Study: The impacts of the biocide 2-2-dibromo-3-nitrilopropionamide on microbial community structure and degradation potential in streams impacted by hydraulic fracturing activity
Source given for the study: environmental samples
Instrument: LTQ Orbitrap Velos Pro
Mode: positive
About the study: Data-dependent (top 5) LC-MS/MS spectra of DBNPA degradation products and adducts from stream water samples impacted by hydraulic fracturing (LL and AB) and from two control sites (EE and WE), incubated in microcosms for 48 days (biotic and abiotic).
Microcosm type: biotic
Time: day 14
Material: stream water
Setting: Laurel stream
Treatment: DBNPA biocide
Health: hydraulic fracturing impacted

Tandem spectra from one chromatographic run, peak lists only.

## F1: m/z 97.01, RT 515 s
{"ms2": [[60.987, 3], [69.033, 1], [78.997, 100], [97.008, 13]]}

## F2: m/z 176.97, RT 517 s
{"ms2": [[105.045, 5], [106.029, 9], [120.024, 100], [120.056, 7], [121.040, 5], [133.040, 21], [134.043, 7], [148.051, 41], [149.035, 4], [149.039, 4], [149.054, 7], [153.947, 9], [159.019, 5], [162.952, 5]]}

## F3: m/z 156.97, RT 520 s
{"ms2": [[72.935, 1], [94.966, 10], [112.956, 2], [112.977, 3], [113.018, 1], [113.107, 3], [113.964, 18], [120.024, 62], [122.972, 2], [126.955, 2], [138.034, 3], [138.964, 100], [139.112, 1], [140.107, 3]]}

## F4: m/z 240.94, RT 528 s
{"ms2": [[120.024, 100], [138.034, 4], [170.022, 48], [171.018, 3], [187.038, 3], [197.033, 9], [197.926, 2], [214.049, 38], [220.919, 14], [222.929, 37], [223.143, 2], [225.020, 4], [238.930, 15], [240.940, 24]]}

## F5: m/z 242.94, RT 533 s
{"ms2": [[120.024, 100], [138.034, 3], [170.998, 6], [172.018, 20], [199.029, 4], [201.859, 8], [216.044, 15], [224.927, 87], [225.020, 4], [225.102, 9], [225.160, 4], [226.144, 13], [231.917, 4], [242.937, 58]]}

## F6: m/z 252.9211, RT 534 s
{"ms2": [[120.024, 24], [198.046, 1], [206.975, 3], [216.056, 1], [224.927, 2], [224.985, 2], [226.040, 2], [234.862, 1], [234.912, 99], [235.040, 3], [235.894, 2], [242.937, 1], [252.922, 100]]}

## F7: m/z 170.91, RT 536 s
{"ms2": [[120.024, 100], [127.008, 2], [129.959, 2], [138.034, 4], [143.987, 10], [147.969, 1], [152.863, 17], [152.903, 10], [153.023, 2], [153.091, 2], [153.102, 3], [154.050, 14], [158.962, 1], [161.998, 10]]}

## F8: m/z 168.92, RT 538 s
{"ms2": [[120.024, 100], [123.948, 3], [124.039, 3], [124.076, 3], [125.974, 15], [127.008, 4], [127.039, 3], [138.034, 4], [140.953, 14], [141.066, 38], [142.008, 6], [150.915, 3], [152.034, 6], [158.963, 13]]}

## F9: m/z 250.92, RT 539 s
{"ms2": [[120.024, 26], [221.944, 2], [222.930, 1], [226.888, 1], [226.923, 1], [231.862, 3], [232.870, 8], [232.914, 100], [232.937, 1], [232.971, 1], [233.035, 1]]}

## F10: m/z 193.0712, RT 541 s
{"ms2": [[120.024, 2], [148.051, 1], [150.030, 1], [150.066, 15], [165.077, 5], [166.061, 85], [176.045, 100]]}

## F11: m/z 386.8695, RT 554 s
{"ms2": [[120.024, 12], [350.849, 2], [368.859, 100], [368.925, 2], [369.239, 2], [386.870, 96]]}

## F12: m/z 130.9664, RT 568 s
{"ms2": [[86.018, 1], [89.940, 2], [98.047, 1], [112.956, 66], [120.024, 100], [130.967, 33]]}
